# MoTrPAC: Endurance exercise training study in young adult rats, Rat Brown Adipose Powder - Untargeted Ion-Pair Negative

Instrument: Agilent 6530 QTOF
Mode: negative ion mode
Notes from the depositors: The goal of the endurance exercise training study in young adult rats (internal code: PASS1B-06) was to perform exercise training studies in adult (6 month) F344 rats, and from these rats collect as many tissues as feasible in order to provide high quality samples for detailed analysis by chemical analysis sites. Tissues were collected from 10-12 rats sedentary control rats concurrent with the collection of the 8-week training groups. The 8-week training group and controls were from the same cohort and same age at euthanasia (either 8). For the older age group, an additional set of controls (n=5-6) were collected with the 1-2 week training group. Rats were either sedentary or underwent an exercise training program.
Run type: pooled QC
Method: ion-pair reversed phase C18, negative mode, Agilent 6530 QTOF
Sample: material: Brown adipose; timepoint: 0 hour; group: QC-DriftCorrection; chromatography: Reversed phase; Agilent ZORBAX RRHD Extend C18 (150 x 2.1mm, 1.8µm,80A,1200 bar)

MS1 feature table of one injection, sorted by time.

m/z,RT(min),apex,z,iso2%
316.153,0.30,2.6e3,-,-
1155.979,0.38,1.0e4,-,-
119.036,0.38,5.6e3,-,-
1079.943,0.38,5.2e3,-,-
1051.946,0.38,4.4e3,-,-
554.884,0.45,2.2e3,-,-
358.962,0.60,2.3e3,-,-
458.970,0.60,2.3e3,-,-
616.930,0.62,3.0e3,1,-
638.971,0.68,3.0e3,-,-
562.986,0.68,2.4e3,-,-
450.923,0.70,2.5e3,-,-
618.920,0.73,2.5e3,-,-
358.964,0.73,2.4e3,-,-
368.918,0.75,2.8e3,-,-
442.972,0.78,2.2e3,-,-
376.925,0.85,2.2e3,-,-
536.916,0.88,2.5e3,-,-
512.930,0.92,2.8e3,-,-
410.938,0.92,2.6e3,-,-
492.947,0.93,3.1e3,-,-
116.929,0.97,1.1e4,-,-
482.985,1.00,1.2e4,-,-
1048.955,1.02,5.4e3,-,-
1032.980,1.02,4.9e3,-,-
1011.009,1.03,8.9e3,-,-
651.038,1.03,8.1e3,-,-
586.010,1.03,5.9e3,-,-
988.019,1.03,4.8e3,-,-
660.990,1.05,1.0e4,-,-
840.975,1.05,9.7e3,-,-
895.052,1.05,9.2e3,-,-
1020.968,1.05,8.3e3,-,-
765.993,1.05,6.6e3,-,-
1004.987,1.05,6.0e3,-,-
676.967,1.05,5.3e3,-,-
504.002,1.05,4.5e3,-,-
240.008,1.05,3.9e3,-,-
1120.962,1.05,3.6e3,-,-
854.955,1.07,1.2e4,-,-
